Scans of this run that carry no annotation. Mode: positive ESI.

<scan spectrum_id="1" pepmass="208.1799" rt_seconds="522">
<mzs>91.045 92.050 95.080 98.050 99.035 100.079 105.061 107.080 108.054 123.043 132.045 133.085 137.089 145.079</mzs>
<intensities>61 16 100 16 15 17 27 52 24 50 16 20 16 16</intensities>
</scan>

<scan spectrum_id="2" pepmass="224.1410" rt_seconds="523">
<mzs>91.049 93.064 95.079 103.058 105.063 106.079 107.079 114.082 121.098 123.043 124.062 131.089 133.105 163.145</mzs>
<intensities>27 29 94 8 33 7 53 8 8 100 12 8 9 12</intensities>
</scan>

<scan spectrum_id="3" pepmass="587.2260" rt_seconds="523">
<mzs>276.167 286.105 289.096 314.154 327.101 328.139 334.120 356.081 357.131 400.105 457.159 458.159 459.157 569.220</mzs>
<intensities>11 20 11 11 50 8 22 8 11 18 100 28 13 15</intensities>
</scan>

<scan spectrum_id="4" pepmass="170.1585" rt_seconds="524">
<mzs>91.047 93.064 95.080 96.083 97.062 98.073 100.072 107.082 109.106 110.103 111.111 114.086 119.080 135.122</mzs>
<intensities>53 82 51 15 95 11 100 69 36 10 15 41 15 15</intensities>
</scan>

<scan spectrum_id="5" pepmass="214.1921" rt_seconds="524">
<mzs>91.046 93.061 95.080 96.083 97.062 99.074 100.073 105.070 107.085 109.097 119.082 121.094 123.079 133.101</mzs>
<intensities>19 11 100 13 9 4 11 12 9 27 9 7 5 4</intensities>
</scan>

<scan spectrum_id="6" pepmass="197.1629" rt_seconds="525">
<mzs>91.049 93.060 95.082 96.085 97.067 98.090 103.044 105.068 107.081 109.099 119.085 133.101 137.124 161.145</mzs>
<intensities>17 15 100 8 9 10 5 19 16 7 5 14 10 6</intensities>
</scan>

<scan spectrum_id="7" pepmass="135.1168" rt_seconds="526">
<mzs>91.047 92.038 106.057 120.013</mzs>
<intensities>100 13 10 20</intensities>
</scan>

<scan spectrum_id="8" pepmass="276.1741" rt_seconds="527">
<mzs>95.081 117.058 118.060 120.042 128.049 130.063 131.069 144.078 146.054 172.076 242.124 259.144 260.144 276.172</mzs>
<intensities>40 45 66 100 27 67 19 51 44 25 19 92 19 95</intensities>
</scan>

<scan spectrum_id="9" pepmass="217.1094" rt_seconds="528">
<mzs>91.047 100.051 102.054 103.051 104.055 116.104 117.056 118.062 119.062 128.049 130.064 131.065 157.079 158.063</mzs>
<intensities>9 7 3 43 4 3 5 74 6 4 100 12 10 6</intensities>
</scan>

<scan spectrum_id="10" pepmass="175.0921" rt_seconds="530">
<mzs>89.033 92.053 102.039 103.053 104.064 112.011 116.099 117.055 118.060 119.085 128.055 130.066 131.065 168.988</mzs>
<intensities>20 11 60 100 12 13 19 24 57 19 21 66 21 14</intensities>
</scan>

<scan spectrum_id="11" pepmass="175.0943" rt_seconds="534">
<mzs>89.022 91.059 95.074 99.018 102.044 103.055 103.995 105.056 113.021 116.106 117.071 118.072 122.061 130.053</mzs>
<intensities>32 50 33 21 63 59 18 34 41 100 31 29 31 90</intensities>
</scan>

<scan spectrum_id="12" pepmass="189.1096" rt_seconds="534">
<mzs>91.047 92.042 103.049 104.049 105.068 106.062 115.054 117.062 118.052 119.031 120.043 129.064 131.077 173.087</mzs>
<intensities>100 25 5 30 6 5 18 13 10 8 31 13 22 5</intensities>
</scan>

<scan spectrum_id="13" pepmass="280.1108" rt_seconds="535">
<mzs>103.048 104.035 105.064 106.069 107.046 113.027 116.049 116.102 118.052 120.045 132.035 262.075 263.085 264.086</mzs>
<intensities>7 8 24 6 10 5 9 13 6 7 6 12 100 30</intensities>
</scan>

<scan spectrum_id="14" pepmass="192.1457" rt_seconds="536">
<mzs>91.042 92.044 104.047 105.060 108.034 109.050 110.059 117.053 118.058 120.070 122.058 130.062 134.056 136.075</mzs>
<intensities>78 8 74 22 20 100 12 30 7 9 53 8 10 11</intensities>
</scan>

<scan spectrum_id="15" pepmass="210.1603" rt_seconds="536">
<mzs>91.040 104.047 108.042 109.049 110.055 117.056 118.060 122.058 123.063 126.051 134.057 136.075 150.091 192.145</mzs>
<intensities>30 53 14 100 19 44 17 91 11 7 11 52 10 19</intensities>
</scan>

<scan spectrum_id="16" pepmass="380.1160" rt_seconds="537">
<mzs>91.049 98.056 103.053 105.064 120.076 121.079 154.072 168.081 245.127 253.074 361.119 362.123 378.177 380.121</mzs>
<intensities>20 42 20 9 100 11 26 22 17 9 21 10 18 88</intensities>
</scan>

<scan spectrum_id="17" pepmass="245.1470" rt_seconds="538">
<mzs>91.048 97.039 98.053 103.050 104.054 105.065 112.024 120.078 121.080 125.066 137.072 153.066 154.075</mzs>
<intensities>5 3 30 52 6 5 4 100 9 4 5 4 10</intensities>
</scan>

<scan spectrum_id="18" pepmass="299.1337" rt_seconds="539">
<mzs>91.047 105.063 106.058 107.049 108.053 115.055 249.069 264.104 265.108 279.082 280.080 281.101 283.073 297.085</mzs>
<intensities>14 12 8 49 13 11 14 31 10 28 21 24 10 100</intensities>
</scan>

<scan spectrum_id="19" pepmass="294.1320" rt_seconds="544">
<mzs>91.046 95.044 105.108 118.020 120.058 146.053 147.057 268.123 275.091 276.109 277.117 278.107 279.155 292.153</mzs>
<intensities>91 45 39 89 31 35 60 31 85 77 100 41 79 41</intensities>
</scan>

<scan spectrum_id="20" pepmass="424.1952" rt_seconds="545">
<mzs>118.029 146.063 147.062 294.131 295.131 296.128 406.182 407.185 408.178</mzs>
<intensities>10 18 4 100 15 8 40 7 4</intensities>
</scan>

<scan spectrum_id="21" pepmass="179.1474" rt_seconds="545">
<mzs>92.037 95.069 96.088 97.051 103.044 105.069 107.083 111.066 117.079 118.070 119.117 135.162 136.067 137.022</mzs>
<intensities>50 35 36 62 89 78 100 49 40 39 41 19 50 45</intensities>
</scan>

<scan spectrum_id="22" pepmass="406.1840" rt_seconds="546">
<mzs>162.047 271.119 275.143 279.078 293.093 306.136 345.224 371.191 376.136 387.184 388.188 389.227 390.214 404.214</mzs>
<intensities>25 26 26 20 30 18 19 26 100 18 25 18 20 50</intensities>
</scan>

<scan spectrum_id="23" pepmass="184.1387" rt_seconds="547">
<mzs>91.049 93.063 94.063 95.084 97.058 98.066 103.047 105.068 107.083 121.097 125.089 139.110 149.093 167.104</mzs>
<intensities>32 36 6 13 39 8 6 17 100 19 11 19 7 6</intensities>
</scan>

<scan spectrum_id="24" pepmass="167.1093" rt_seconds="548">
<mzs>91.049 93.066 95.065 96.061 97.053 98.061 103.050 105.061 106.065 107.076 108.090 121.105 124.110 133.074</mzs>
<intensities>27 32 30 39 58 29 24 100 26 47 27 29 33 25</intensities>
</scan>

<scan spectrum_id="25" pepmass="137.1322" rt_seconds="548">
<mzs>91.048 91.883 92.047 120.041 121.046</mzs>
<intensities>100 4 15 62 10</intensities>
</scan>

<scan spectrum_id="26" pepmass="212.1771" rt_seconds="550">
<mzs>91.047 93.063 95.080 97.063 98.062 100.072 103.050 105.065 107.082 109.078 114.089 115.052 119.082 135.115</mzs>
<intensities>71 35 100 21 33 23 17 34 58 17 19 31 23 32</intensities>
</scan>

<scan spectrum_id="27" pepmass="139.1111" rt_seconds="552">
<mzs>97.985 107.327 119.693 120.040 120.251 122.115 123.807</mzs>
<intensities>11 11 6 100 9 6 11</intensities>
</scan>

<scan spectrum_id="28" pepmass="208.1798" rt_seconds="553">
<mzs>91.046 93.056 94.059 96.073 98.054 104.050 105.061 107.090 109.052 112.069 117.060 122.058 124.072 130.070</mzs>
<intensities>41 32 22 100 27 32 37 29 61 22 26 27 25 22</intensities>
</scan>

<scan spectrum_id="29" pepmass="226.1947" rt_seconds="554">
<mzs>91.044 93.063 95.078 96.075 97.063 98.055 105.070 107.083 109.057 112.075 119.084 124.074 149.133 152.105</mzs>
<intensities>35 16 60 100 19 29 18 28 23 20 10 27 9 50</intensities>
</scan>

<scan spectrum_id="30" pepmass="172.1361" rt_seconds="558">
<mzs>91.051 95.078 96.088 99.058 109.094 113.082 114.048 115.046 116.063 120.066 127.111 128.112 137.086 165.026</mzs>
<intensities>11 100 8 8 30 16 8 17 8 7 33 23 7 6</intensities>
</scan>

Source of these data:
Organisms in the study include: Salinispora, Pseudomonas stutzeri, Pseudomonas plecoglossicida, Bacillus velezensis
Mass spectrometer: micrOTOF-Q II
Preparation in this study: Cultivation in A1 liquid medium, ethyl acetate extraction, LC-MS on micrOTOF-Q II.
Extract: ethyl acetate
Medium: A1 liquid medium
Material: culture extract
Project: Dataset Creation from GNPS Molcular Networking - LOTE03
